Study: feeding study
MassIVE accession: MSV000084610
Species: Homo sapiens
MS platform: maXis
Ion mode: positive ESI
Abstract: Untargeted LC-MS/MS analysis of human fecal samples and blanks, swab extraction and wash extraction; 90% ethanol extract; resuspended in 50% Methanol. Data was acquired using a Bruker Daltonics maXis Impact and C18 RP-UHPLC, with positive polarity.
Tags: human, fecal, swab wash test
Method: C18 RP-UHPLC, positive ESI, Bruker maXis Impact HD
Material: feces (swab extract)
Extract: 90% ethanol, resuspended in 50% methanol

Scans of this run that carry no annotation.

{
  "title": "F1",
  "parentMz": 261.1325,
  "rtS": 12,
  "msms": [[218.984, 100.00], [182.962, 58.01], [190.989, 57.03], [200.974, 53.76], [162.993, 44.63], [154.968, 32.03], [172.979, 31.84], [138.971, 18.55], [108.962, 14.28], [126.972, 14.04]]
}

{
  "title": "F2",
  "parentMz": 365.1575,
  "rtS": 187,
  "msms": [[363.162, 100.00], [305.159, 47.68], [365.160, 18.59], [123.042, 11.72], [84.080, 10.51], [347.168, 8.87], [230.104, 7.59], [129.069, 7.05], [185.079, 7.05], [306.162, 6.93]]
}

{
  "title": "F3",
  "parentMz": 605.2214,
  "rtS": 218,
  "msms": [[605.221, 100.00], [345.149, 5.79], [323.145, 2.58], [283.160, 2.54], [341.176, 2.54], [329.156, 2.45], [590.194, 2.45], [170.061, 2.39], [591.189, 2.37], [156.080, 2.32]]
}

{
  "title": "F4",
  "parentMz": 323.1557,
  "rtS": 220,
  "msms": [[164.071, 100.00], [136.076, 46.80], [124.076, 20.61], [182.083, 11.91], [165.076, 6.88], [265.102, 6.40], [123.082, 5.43], [137.081, 4.29]]
}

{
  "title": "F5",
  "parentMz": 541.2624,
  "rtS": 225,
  "msms": [[539.267, 100.00], [481.260, 10.11], [541.268, 9.20], [295.117, 4.42], [86.096, 4.18]]
}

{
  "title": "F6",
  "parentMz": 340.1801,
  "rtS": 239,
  "msms": [[209.077, 100.00], [183.063, 56.84], [164.071, 43.58], [340.181, 36.94], [123.082, 25.93], [193.085, 24.07], [311.111, 24.07], [175.112, 23.03], [245.074, 22.62], [165.070, 20.96]]
}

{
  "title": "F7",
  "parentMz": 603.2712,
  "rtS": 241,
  "msms": [[415.166, 100.00], [263.081, 64.16], [245.071, 48.00], [416.170, 26.25], [227.062, 24.52], [264.086, 6.93], [201.123, 6.54], [228.062, 5.67], [187.147, 4.93], [329.159, 4.85]]
}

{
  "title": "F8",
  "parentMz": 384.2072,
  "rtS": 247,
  "msms": [[384.208, 100.00], [258.139, 35.47], [237.113, 21.67], [209.080, 19.15], [255.125, 18.93], [123.081, 17.44], [381.700, 17.21], [140.074, 16.65], [123.042, 14.48], [260.131, 14.14]]
}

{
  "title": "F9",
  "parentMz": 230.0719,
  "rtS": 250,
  "msms": [[105.035, 100.00], [149.061, 77.54], [179.003, 22.38], [197.014, 21.88], [160.993, 21.02], [215.026, 19.87], [77.040, 9.60], [106.037, 6.90], [150.065, 6.81], [95.050, 5.73]]
}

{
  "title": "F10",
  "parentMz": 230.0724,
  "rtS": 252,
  "msms": [[105.035, 100.00], [149.061, 83.35], [150.065, 13.46], [160.992, 11.71], [106.036, 9.24], [123.080, 8.70], [179.007, 8.70], [109.065, 8.64], [197.016, 7.67], [215.027, 7.12]]
}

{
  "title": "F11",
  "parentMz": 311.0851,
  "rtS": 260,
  "msms": [[156.079, 100.00], [156.014, 38.60], [108.046, 37.62], [92.051, 18.90], [311.085, 16.93], [245.107, 11.59], [154.063, 10.28], [173.061, 9.67], [218.026, 9.09], [155.071, 7.07]]
}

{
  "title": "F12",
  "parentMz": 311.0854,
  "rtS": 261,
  "msms": [[156.079, 100.00], [108.046, 41.63], [156.013, 36.38], [92.051, 19.62], [311.085, 15.12], [245.107, 11.81], [154.064, 10.72], [218.026, 9.26], [173.061, 9.21], [155.071, 6.73]]
}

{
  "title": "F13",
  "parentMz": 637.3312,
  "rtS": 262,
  "msms": [[344.178, 100.00], [343.172, 72.12], [345.180, 30.05], [637.332, 27.44], [333.071, 21.68], [327.144, 11.78], [209.079, 11.66], [329.161, 10.63], [311.084, 10.50], [325.167, 10.44]]
}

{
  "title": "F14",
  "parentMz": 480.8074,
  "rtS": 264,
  "msms": [[156.080, 100.00], [110.072, 77.59], [438.298, 73.10], [209.083, 34.69], [479.274, 23.90], [267.125, 22.95], [335.242, 22.95], [439.294, 22.68], [133.087, 21.86], [123.045, 21.58]]
}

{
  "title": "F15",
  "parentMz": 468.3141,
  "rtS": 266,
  "msms": [[156.079, 100.00], [468.314, 94.04], [345.187, 69.24], [110.073, 62.11], [301.159, 31.76], [466.299, 24.06], [344.178, 20.64], [422.307, 15.55], [346.189, 12.30], [420.292, 11.13]]
}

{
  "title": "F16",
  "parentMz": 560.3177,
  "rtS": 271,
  "msms": [[560.319, 100.00], [123.044, 7.70], [180.106, 7.38], [89.063, 6.75], [209.083, 6.73], [297.133, 6.58], [223.098, 6.35], [271.119, 6.32], [255.124, 6.21], [137.059, 5.95]]
}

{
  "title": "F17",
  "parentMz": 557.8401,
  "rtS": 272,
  "msms": [[89.062, 100.00], [133.089, 90.28], [123.043, 84.08], [197.081, 84.08], [223.098, 72.27], [209.082, 67.24], [169.088, 65.19], [311.156, 53.71], [180.106, 48.39], [269.138, 45.43]]
}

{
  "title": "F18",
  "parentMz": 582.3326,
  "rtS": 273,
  "msms": [[582.334, 100.00], [133.088, 4.76], [579.326, 4.62], [180.105, 4.17], [177.117, 3.70], [323.156, 3.38], [579.822, 3.32], [197.083, 3.02], [144.079, 2.96], [166.094, 2.70]]
}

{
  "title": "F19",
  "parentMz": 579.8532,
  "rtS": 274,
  "msms": [[267.122, 100.00], [166.091, 95.17], [181.088, 95.17], [137.060, 89.94], [209.080, 85.89], [577.342, 78.08], [86.099, 76.95], [123.045, 68.75], [133.087, 66.16], [237.110, 64.31]]
}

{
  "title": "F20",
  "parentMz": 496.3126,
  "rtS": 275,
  "msms": [[184.077, 100.00], [202.088, 27.73], [494.235, 23.95], [496.307, 7.45], [478.302, 6.53], [125.001, 6.15], [267.128, 4.73], [307.153, 4.54], [309.142, 4.43], [185.079, 4.32]]
}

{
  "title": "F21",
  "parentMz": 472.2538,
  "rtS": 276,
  "msms": [[180.106, 100.00], [345.152, 36.40], [347.166, 17.91], [181.109, 14.44], [303.177, 9.33], [124.079, 6.16], [168.069, 5.67], [348.174, 5.49], [469.319, 5.47], [346.152, 4.87]]
}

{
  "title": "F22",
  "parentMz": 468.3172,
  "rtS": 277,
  "msms": [[180.106, 100.00], [468.315, 67.19], [345.150, 45.48], [156.080, 35.99], [110.074, 29.64], [422.311, 15.92], [303.174, 14.44], [123.044, 11.21], [347.168, 10.61], [209.085, 9.91]]
}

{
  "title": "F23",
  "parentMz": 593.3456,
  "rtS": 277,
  "msms": [[344.180, 100.00], [343.173, 71.78], [593.345, 33.57], [345.184, 21.74], [468.259, 21.40], [469.266, 16.97], [591.330, 6.90], [470.270, 4.62]]
}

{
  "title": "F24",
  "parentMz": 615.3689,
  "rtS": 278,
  "msms": [[365.156, 100.00], [490.240, 78.45], [366.162, 64.07], [613.311, 47.48], [491.246, 42.22], [202.089, 37.22], [492.254, 31.56], [325.160, 27.94], [313.162, 26.55], [367.166, 23.20]]
}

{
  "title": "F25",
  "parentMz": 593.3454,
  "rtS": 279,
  "msms": [[343.173, 100.00], [344.180, 59.96], [591.330, 16.52], [593.345, 13.02], [345.183, 12.65], [468.259, 9.53], [469.266, 7.06], [466.244, 6.01], [467.251, 5.51]]
}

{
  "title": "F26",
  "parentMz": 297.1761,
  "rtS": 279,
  "msms": [[285.168, 100.00], [124.078, 98.39], [211.129, 53.86], [164.075, 36.08], [225.143, 33.69], [283.151, 31.76], [110.063, 31.42], [125.087, 30.76], [126.095, 29.30], [212.135, 28.76]]
}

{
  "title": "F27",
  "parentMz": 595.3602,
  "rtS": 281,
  "msms": [[470.274, 100.00], [344.179, 92.72], [345.187, 82.42], [595.360, 63.72], [343.172, 47.92], [471.277, 30.54], [593.343, 21.15], [346.191, 15.81], [468.257, 13.75], [469.264, 10.76]]
}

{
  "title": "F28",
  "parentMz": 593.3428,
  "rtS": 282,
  "msms": [[343.171, 100.00], [344.178, 63.18], [345.184, 29.71], [470.273, 28.76], [591.326, 15.72], [593.341, 15.27], [468.256, 8.54], [469.262, 8.12], [466.240, 7.78], [471.275, 6.81]]
}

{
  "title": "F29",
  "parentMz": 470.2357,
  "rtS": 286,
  "msms": [[345.149, 100.00], [209.082, 18.36], [346.151, 18.18], [180.105, 17.70], [223.096, 10.26], [267.124, 9.84], [123.043, 7.87], [468.309, 7.54], [283.119, 6.91], [123.082, 6.34]]
}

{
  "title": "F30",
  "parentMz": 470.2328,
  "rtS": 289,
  "msms": [[345.148, 100.00], [346.150, 22.60], [209.081, 10.08], [180.103, 9.22], [267.122, 5.30], [223.095, 5.09], [281.131, 4.12]]
}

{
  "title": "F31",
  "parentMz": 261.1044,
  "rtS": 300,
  "msms": [[261.104, 100.00], [111.042, 14.09], [137.094, 11.41], [123.078, 10.44], [109.060, 8.22], [97.063, 7.89], [259.104, 7.37], [157.011, 7.31], [109.098, 6.98], [201.041, 6.92]]
}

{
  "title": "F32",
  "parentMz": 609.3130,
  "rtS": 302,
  "msms": [[180.098, 100.00], [303.163, 27.34], [181.101, 13.68], [484.234, 9.26], [182.077, 6.51], [124.074, 5.11], [304.170, 4.53]]
}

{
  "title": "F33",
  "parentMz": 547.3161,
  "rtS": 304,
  "msms": [[299.170, 100.00], [261.105, 73.54], [300.175, 25.54], [307.145, 22.39], [309.162, 17.22], [311.143, 16.39], [181.081, 15.72], [309.124, 14.87], [209.075, 13.09], [123.039, 13.04]]
}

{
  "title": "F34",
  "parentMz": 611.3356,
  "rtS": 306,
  "msms": [[180.100, 100.00], [303.166, 16.08], [181.102, 15.81], [609.333, 5.67], [287.141, 5.12], [293.132, 4.93], [329.151, 4.76], [123.040, 4.65], [209.075, 4.41], [304.166, 4.29]]
}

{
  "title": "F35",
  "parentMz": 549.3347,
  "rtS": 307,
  "msms": [[300.180, 100.00], [299.174, 89.99], [133.085, 39.58], [549.342, 26.20], [89.060, 25.29], [177.111, 18.32], [301.184, 17.70], [425.261, 16.35], [102.067, 14.72], [424.256, 13.48]]
}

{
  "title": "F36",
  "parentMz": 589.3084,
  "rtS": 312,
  "msms": [[466.239, 100.00], [464.223, 57.76], [465.230, 51.22], [299.142, 29.37], [589.309, 22.03], [467.243, 20.74], [133.088, 20.45], [348.213, 14.44], [124.082, 12.88], [406.216, 12.55]]
}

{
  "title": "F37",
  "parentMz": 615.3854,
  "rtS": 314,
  "msms": [[133.089, 100.00], [89.062, 62.40], [177.115, 44.21], [209.081, 32.59], [124.084, 31.76], [180.106, 27.03], [102.070, 22.44], [80.058, 17.47], [267.124, 17.31], [223.095, 16.59]]
}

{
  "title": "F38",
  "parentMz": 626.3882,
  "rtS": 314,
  "msms": [[623.042, 100.00], [133.089, 57.76], [89.062, 35.33], [177.115, 30.81], [624.046, 26.42], [124.083, 19.18], [144.079, 15.44], [102.070, 15.37], [166.094, 10.66], [541.016, 9.99]]
}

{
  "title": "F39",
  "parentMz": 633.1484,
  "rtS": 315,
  "msms": [[133.089, 100.00], [89.062, 79.49], [177.117, 56.01], [102.070, 43.19], [124.084, 42.36], [87.046, 19.47], [80.058, 16.70], [111.076, 14.10], [181.090, 13.99], [146.096, 12.92]]
}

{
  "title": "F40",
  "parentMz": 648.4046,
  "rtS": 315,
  "msms": [[133.090, 100.00], [89.063, 59.03], [177.117, 55.71], [124.084, 31.52], [144.080, 23.24], [166.094, 19.20], [102.070, 16.15], [146.099, 14.39], [87.047, 12.52], [188.109, 12.30]]
}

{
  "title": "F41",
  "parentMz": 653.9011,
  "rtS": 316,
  "msms": [[133.090, 100.00], [89.062, 75.29], [177.116, 47.27], [102.070, 41.26], [124.084, 36.40], [73.030, 18.73], [146.097, 18.65], [87.047, 17.21], [80.057, 15.59], [144.082, 15.17]]
}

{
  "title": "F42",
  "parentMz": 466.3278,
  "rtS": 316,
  "msms": [[412.295, 100.00], [337.261, 86.43], [319.250, 48.93], [227.149, 37.08], [209.138, 32.23], [413.298, 31.37], [213.169, 26.98], [158.085, 25.22], [338.264, 23.22], [199.153, 22.40]]
}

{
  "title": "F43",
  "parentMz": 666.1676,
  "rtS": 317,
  "msms": [[133.090, 100.00], [89.062, 59.52], [177.117, 52.00], [124.083, 31.32], [102.070, 26.42], [146.098, 17.07], [87.047, 15.00], [73.031, 12.48], [166.094, 12.10], [144.080, 11.78]]
}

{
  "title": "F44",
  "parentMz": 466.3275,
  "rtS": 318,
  "msms": [[412.294, 100.00], [337.261, 84.13], [319.251, 60.55], [227.149, 47.85], [209.138, 41.24], [213.169, 38.72], [158.085, 31.35], [338.264, 31.15], [199.153, 25.88], [413.296, 24.74]]
}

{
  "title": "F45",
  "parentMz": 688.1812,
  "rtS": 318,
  "msms": [[133.090, 100.00], [89.062, 80.66], [177.117, 55.32], [124.084, 48.44], [102.070, 35.79], [146.098, 21.22], [87.046, 19.24], [80.057, 17.69], [221.143, 14.03], [144.080, 13.75]]
}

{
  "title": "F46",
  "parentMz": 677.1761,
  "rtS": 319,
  "msms": [[133.089, 100.00], [89.063, 65.92], [177.117, 58.50], [102.070, 38.77], [124.085, 25.68], [146.096, 22.02], [87.046, 14.04], [73.031, 14.01], [181.091, 13.23], [221.145, 11.89]]
}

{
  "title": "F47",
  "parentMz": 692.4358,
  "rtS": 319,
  "msms": [[133.089, 100.00], [89.062, 66.55], [177.116, 51.81], [124.085, 37.45], [102.070, 35.94], [166.096, 21.34], [146.097, 20.09], [144.081, 17.36], [221.142, 15.28], [155.104, 13.09]]
}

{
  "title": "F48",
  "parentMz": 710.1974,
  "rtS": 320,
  "msms": [[133.090, 100.00], [89.063, 65.09], [177.117, 48.44], [124.084, 35.99], [102.071, 31.91], [146.099, 17.64], [166.095, 13.85], [87.047, 13.05], [221.146, 12.59], [144.081, 12.21]]
}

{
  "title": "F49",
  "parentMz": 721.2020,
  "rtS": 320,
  "msms": [[133.090, 100.00], [89.063, 57.08], [177.117, 44.97], [102.071, 30.64], [124.084, 29.81], [146.098, 23.05], [144.081, 13.92], [166.094, 10.26], [73.031, 9.75], [87.047, 9.03]]
}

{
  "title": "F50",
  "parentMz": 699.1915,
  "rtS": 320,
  "msms": [[133.090, 100.00], [177.118, 50.29], [89.063, 43.38], [124.084, 29.35], [102.071, 21.07], [166.096, 20.59], [146.100, 18.32], [197.085, 15.78], [155.103, 14.33], [395.268, 13.26]]
}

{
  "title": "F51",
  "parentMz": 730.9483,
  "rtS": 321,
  "msms": [[133.090, 100.00], [89.063, 57.13], [177.117, 49.27], [124.084, 32.84], [102.071, 29.59], [146.098, 19.34], [87.047, 16.63], [221.145, 13.64], [166.094, 12.74], [155.103, 12.21]]
}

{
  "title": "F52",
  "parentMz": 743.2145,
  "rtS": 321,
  "msms": [[133.089, 100.00], [89.062, 69.14], [177.116, 47.95], [124.084, 33.33], [102.071, 28.22], [146.097, 16.82], [166.094, 16.66], [144.081, 13.65], [73.031, 13.56], [87.047, 13.51]]
}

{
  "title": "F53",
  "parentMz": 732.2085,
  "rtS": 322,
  "msms": [[133.089, 100.00], [89.062, 67.58], [177.116, 53.81], [124.084, 39.77], [102.070, 26.27], [144.081, 19.35], [146.097, 17.72], [87.046, 17.70], [166.094, 16.46], [131.073, 15.00]]
}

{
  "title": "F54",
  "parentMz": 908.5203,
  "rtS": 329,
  "msms": [[133.082, 100.00], [89.057, 61.23], [177.108, 54.20], [124.078, 34.81], [146.090, 22.14], [102.065, 18.26], [221.133, 16.52], [87.041, 16.41], [144.072, 14.90], [166.085, 12.29]]
}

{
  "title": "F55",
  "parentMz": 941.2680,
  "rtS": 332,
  "msms": [[133.079, 100.00], [177.102, 50.05], [89.056, 43.73], [124.075, 21.68], [221.124, 20.63], [155.093, 20.52], [199.115, 18.59], [137.053, 18.18], [87.041, 16.94], [144.069, 16.54]]
}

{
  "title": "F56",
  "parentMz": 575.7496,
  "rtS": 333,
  "msms": [[133.080, 100.00], [89.056, 89.70], [177.104, 44.87], [102.063, 39.33], [124.075, 38.16], [73.026, 30.74], [80.052, 21.04], [87.040, 17.54], [144.070, 16.48], [146.087, 15.10]]
}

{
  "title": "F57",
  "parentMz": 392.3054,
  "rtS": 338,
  "msms": [[357.269, 100.00], [215.172, 29.17], [107.083, 29.10], [161.127, 27.88], [149.127, 24.34], [195.132, 20.69], [135.115, 20.57], [121.099, 19.75], [358.273, 18.95], [123.078, 18.36]]
}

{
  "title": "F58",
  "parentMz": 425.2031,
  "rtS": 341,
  "msms": [[355.253, 100.00], [356.257, 24.05], [373.261, 16.77], [237.102, 15.31], [181.076, 12.76], [137.054, 11.90], [130.062, 11.24], [337.240, 11.03], [123.076, 10.88], [179.065, 10.78]]
}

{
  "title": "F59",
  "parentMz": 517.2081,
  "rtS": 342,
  "msms": [[142.935, 100.00], [255.113, 32.76], [123.037, 25.42], [123.077, 21.62], [181.079, 19.46], [197.072, 18.14], [419.243, 15.50], [195.096, 14.56], [209.075, 13.77], [179.063, 13.18]]
}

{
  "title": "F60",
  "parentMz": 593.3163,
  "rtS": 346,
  "msms": [[180.097, 100.00], [303.162, 72.80], [343.156, 16.69], [181.100, 11.49], [344.162, 11.38], [468.237, 9.75], [304.168, 9.34], [123.038, 4.54], [124.074, 4.14]]
}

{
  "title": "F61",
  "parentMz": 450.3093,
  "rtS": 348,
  "msms": [[414.290, 100.00], [339.259, 51.03], [201.159, 31.30], [321.250, 30.49], [415.292, 29.17], [161.129, 20.02], [340.264, 17.33], [175.143, 15.23], [215.176, 14.90], [149.128, 14.09]]
}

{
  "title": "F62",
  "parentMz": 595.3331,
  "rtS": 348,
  "msms": [[180.097, 100.00], [303.162, 35.42], [181.100, 11.71], [470.253, 6.52], [304.166, 6.44]]
}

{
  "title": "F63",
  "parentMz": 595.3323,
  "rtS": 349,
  "msms": [[180.097, 100.00], [303.162, 39.11], [181.100, 11.73], [304.166, 7.38], [343.157, 5.91], [124.072, 4.27], [468.236, 4.24], [344.164, 4.10]]
}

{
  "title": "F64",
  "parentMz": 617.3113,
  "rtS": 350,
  "msms": [[313.145, 100.00], [202.079, 49.15], [325.143, 39.21], [539.991, 39.09], [615.296, 27.98], [477.976, 18.44], [314.146, 15.34], [558.002, 13.99], [475.982, 12.10], [415.963, 11.73]]
}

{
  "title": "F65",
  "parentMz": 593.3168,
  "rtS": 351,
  "msms": [[180.097, 100.00], [303.162, 47.83], [181.100, 10.60], [304.165, 9.17], [343.156, 8.01], [344.164, 7.15], [468.236, 5.46], [124.073, 4.97]]
}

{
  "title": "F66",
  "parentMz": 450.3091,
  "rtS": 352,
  "msms": [[414.288, 100.00], [339.259, 76.61], [321.249, 44.90], [215.174, 28.66], [415.292, 27.37], [161.128, 25.12], [135.113, 25.07], [147.114, 24.61], [229.152, 22.81], [201.158, 22.08]]
}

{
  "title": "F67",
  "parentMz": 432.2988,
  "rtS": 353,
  "msms": [[414.289, 100.00], [339.261, 75.44], [321.250, 46.07], [211.141, 33.94], [201.159, 30.52], [215.173, 29.96], [147.115, 29.52], [107.082, 29.03], [158.077, 26.98], [145.098, 26.61]]
}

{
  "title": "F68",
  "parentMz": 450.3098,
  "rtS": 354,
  "msms": [[414.290, 100.00], [339.260, 68.55], [321.250, 51.42], [415.294, 35.35], [215.174, 31.98], [211.143, 25.76], [107.083, 25.68], [147.113, 25.54], [340.264, 22.96], [158.077, 22.73]]
}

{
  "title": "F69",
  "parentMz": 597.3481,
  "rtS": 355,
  "msms": [[180.098, 100.00], [303.163, 18.15], [181.100, 17.22], [123.039, 9.34], [305.176, 7.64], [304.168, 6.49], [237.103, 5.91], [223.089, 5.16], [209.073, 4.95], [470.255, 4.21]]
}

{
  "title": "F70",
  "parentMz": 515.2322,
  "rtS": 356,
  "msms": [[465.240, 100.00], [123.038, 43.97], [181.079, 36.04], [429.220, 31.32], [123.077, 28.44], [137.053, 27.44], [267.113, 25.05], [195.093, 24.78], [197.071, 23.32], [383.316, 23.12]]
}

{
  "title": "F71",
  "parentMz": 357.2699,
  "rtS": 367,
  "msms": [[145.098, 100.00], [309.251, 97.07], [199.144, 38.06], [149.129, 36.67], [355.255, 26.68], [310.253, 25.12], [159.114, 20.10], [107.083, 19.56], [213.159, 17.68], [227.175, 15.50]]
}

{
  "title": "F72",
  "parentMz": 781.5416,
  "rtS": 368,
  "msms": [[373.265, 100.00], [355.255, 85.21], [309.250, 56.20], [391.275, 42.70], [374.268, 27.47], [356.258, 23.66], [337.245, 20.18], [310.253, 13.62], [392.278, 12.81], [338.250, 5.26]]
}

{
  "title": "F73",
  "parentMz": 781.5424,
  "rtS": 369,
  "msms": [[355.255, 100.00], [373.265, 96.48], [391.273, 45.24], [309.250, 42.63], [374.269, 33.23], [337.245, 22.33], [356.260, 20.72], [310.255, 11.18], [392.283, 10.39], [123.037, 9.80]]
}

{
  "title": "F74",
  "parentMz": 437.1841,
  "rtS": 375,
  "msms": [[437.183, 100.00], [123.077, 11.29], [209.075, 9.84], [435.263, 7.55], [119.082, 5.91], [137.093, 5.41], [109.099, 5.09], [181.079, 5.03], [205.080, 4.87], [99.042, 4.56]]
}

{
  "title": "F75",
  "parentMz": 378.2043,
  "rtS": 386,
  "msms": [[358.274, 100.00], [147.113, 66.80], [135.114, 63.77], [149.130, 61.13], [121.098, 59.81], [357.271, 59.47], [215.174, 52.69], [161.129, 52.49], [175.144, 51.86], [95.084, 51.51]]
}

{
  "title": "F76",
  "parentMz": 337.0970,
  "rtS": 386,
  "msms": [[337.097, 100.00], [321.251, 10.22], [159.114, 6.45], [319.238, 5.46], [145.099, 4.22], [121.099, 4.01], [123.079, 3.77], [213.160, 3.76], [133.100, 3.65], [107.083, 3.10]]
}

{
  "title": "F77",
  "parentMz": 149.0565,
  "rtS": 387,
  "msms": [[105.032, 100.00], [77.038, 32.10], [149.057, 12.28], [95.047, 12.08], [106.035, 10.36], [78.042, 4.98]]
}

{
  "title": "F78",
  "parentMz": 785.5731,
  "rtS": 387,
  "msms": [[357.271, 100.00], [358.274, 27.44], [355.255, 25.37], [373.265, 13.98], [356.259, 12.56], [339.261, 8.60], [337.246, 7.95], [374.269, 6.68]]
}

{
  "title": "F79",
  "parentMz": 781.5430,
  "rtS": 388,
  "msms": [[355.256, 100.00], [373.266, 51.07], [357.271, 46.12], [337.246, 33.79], [356.259, 28.00], [374.269, 13.95], [358.275, 9.97], [338.249, 8.98], [339.259, 4.49], [319.235, 4.24]]
}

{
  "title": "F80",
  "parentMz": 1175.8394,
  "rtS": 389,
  "msms": [[357.271, 100.00], [358.275, 25.95], [373.265, 25.42], [355.256, 17.03], [375.281, 14.99], [783.560, 9.03], [374.269, 8.15], [339.261, 7.24], [356.259, 4.60], [784.560, 4.43]]
}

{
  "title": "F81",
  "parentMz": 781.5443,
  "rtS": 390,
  "msms": [[355.256, 100.00], [357.271, 61.52], [373.266, 52.00], [337.246, 35.99], [356.259, 29.69], [358.274, 14.16], [374.269, 11.34], [338.250, 8.56], [339.261, 6.71], [319.235, 4.57]]
}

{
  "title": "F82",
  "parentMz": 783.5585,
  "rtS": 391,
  "msms": [[355.256, 100.00], [357.272, 95.95], [373.266, 56.79], [337.246, 34.72], [356.260, 27.93], [358.276, 20.79], [374.272, 13.10], [339.259, 10.88], [319.234, 6.22], [123.040, 6.14]]
}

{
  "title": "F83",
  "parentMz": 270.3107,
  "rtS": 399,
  "msms": [[270.311, 100.00], [186.219, 34.42], [187.221, 4.54], [102.126, 2.75], [184.204, 2.48], [137.093, 1.63], [123.078, 1.61]]
}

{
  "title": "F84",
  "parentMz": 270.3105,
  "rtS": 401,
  "msms": [[270.310, 100.00], [186.218, 30.66], [187.221, 5.29], [102.126, 3.88], [184.203, 2.28], [123.077, 1.58]]
}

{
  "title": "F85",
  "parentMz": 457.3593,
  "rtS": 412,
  "msms": [[95.085, 100.00], [161.130, 68.75], [135.114, 68.46], [109.099, 59.28], [121.100, 58.54], [149.130, 55.76], [107.084, 53.71], [133.099, 50.05], [147.114, 50.00], [201.160, 48.44]]
}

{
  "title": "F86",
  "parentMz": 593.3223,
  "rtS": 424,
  "msms": [[301.150, 100.00], [180.099, 33.69], [302.154, 21.35], [123.041, 4.11]]
}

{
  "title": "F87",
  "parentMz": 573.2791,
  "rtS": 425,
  "msms": [[123.041, 100.00], [554.377, 84.50], [137.055, 73.92], [255.116, 69.87], [181.080, 69.25], [197.078, 64.29], [329.148, 57.03], [237.107, 41.15], [555.376, 41.03], [267.117, 36.96]]
}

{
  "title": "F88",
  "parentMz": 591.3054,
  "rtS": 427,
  "msms": [[301.150, 100.00], [180.100, 31.32], [302.153, 19.09], [303.165, 10.70], [466.225, 7.68], [299.135, 4.47]]
}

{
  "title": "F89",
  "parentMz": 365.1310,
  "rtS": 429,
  "msms": [[365.130, 100.00], [139.005, 7.79], [235.129, 7.71], [179.063, 7.05], [307.148, 6.20], [151.147, 4.65], [305.126, 4.57], [363.206, 4.24], [157.101, 4.10], [195.094, 3.84]]
}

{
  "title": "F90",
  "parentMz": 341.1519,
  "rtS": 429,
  "msms": [[105.032, 100.00], [163.073, 70.51], [209.076, 20.03], [164.078, 11.04], [106.037, 9.00], [107.084, 8.94], [123.078, 8.50], [137.094, 7.50], [181.081, 7.27], [341.149, 6.37]]
}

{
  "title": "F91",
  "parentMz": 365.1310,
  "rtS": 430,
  "msms": [[365.130, 100.00], [123.081, 12.05], [123.040, 9.58], [363.245, 9.58], [97.064, 9.06], [193.081, 8.26], [109.100, 6.83], [157.014, 6.71], [235.126, 6.65], [363.161, 6.48]]
}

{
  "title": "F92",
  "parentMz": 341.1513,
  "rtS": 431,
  "msms": [[105.032, 100.00], [163.073, 94.58], [209.076, 18.64], [123.039, 9.88], [109.100, 8.71], [181.078, 8.58], [159.114, 7.71], [139.072, 7.58], [165.051, 7.40], [123.080, 6.90]]
}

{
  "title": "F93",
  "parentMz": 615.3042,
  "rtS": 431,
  "msms": [[313.150, 100.00], [202.081, 69.63], [315.168, 65.33], [325.147, 57.23], [123.040, 51.81], [613.299, 41.06], [365.131, 36.84], [209.076, 32.08], [311.135, 31.74], [195.094, 29.91]]
}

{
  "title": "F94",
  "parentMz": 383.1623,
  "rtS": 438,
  "msms": [[109.101, 100.00], [123.040, 86.62], [123.077, 74.37], [183.065, 70.36], [181.084, 69.82], [209.075, 69.24], [179.101, 66.65], [237.109, 65.53], [179.064, 64.65], [255.120, 60.99]]
}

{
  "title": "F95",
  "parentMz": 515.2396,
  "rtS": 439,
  "msms": [[181.081, 100.00], [123.040, 94.24], [512.316, 87.26], [267.115, 85.60], [237.108, 68.02], [197.077, 63.62], [255.117, 59.08], [209.076, 51.66], [195.095, 48.95], [512.820, 46.36]]
}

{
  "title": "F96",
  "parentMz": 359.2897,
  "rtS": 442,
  "msms": [[135.116, 100.00], [149.130, 93.85], [121.101, 89.84], [109.099, 74.66], [107.084, 51.86], [163.146, 50.78], [359.289, 48.83], [95.085, 40.36], [147.117, 36.23], [189.160, 31.79]]
}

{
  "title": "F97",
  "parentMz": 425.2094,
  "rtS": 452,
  "msms": [[123.039, 100.00], [209.077, 78.37], [163.072, 69.92], [425.207, 66.21], [137.095, 63.04], [123.080, 61.47], [423.228, 60.94], [237.106, 58.30], [109.099, 58.06], [179.101, 57.28]]
}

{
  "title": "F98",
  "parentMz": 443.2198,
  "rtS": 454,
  "msms": [[123.040, 100.00], [441.317, 94.04], [255.118, 76.16], [197.075, 70.69], [123.079, 69.31], [181.083, 66.50], [137.056, 65.61], [237.108, 57.56], [209.076, 56.32], [109.101, 53.34]]
}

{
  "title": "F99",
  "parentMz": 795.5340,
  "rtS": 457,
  "msms": [[795.534, 100.00], [181.081, 2.03], [123.041, 2.01], [211.090, 1.83], [197.074, 1.38], [255.115, 1.25], [209.077, 1.15], [193.081, 1.08], [221.113, 1.07], [403.193, 1.05]]
}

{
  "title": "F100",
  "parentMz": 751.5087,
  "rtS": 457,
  "msms": [[751.510, 100.00], [123.041, 2.47], [209.075, 1.68], [137.055, 1.55], [255.117, 1.30], [295.147, 1.25], [403.194, 0.95], [197.078, 0.94], [181.081, 0.86], [337.156, 0.86]]
}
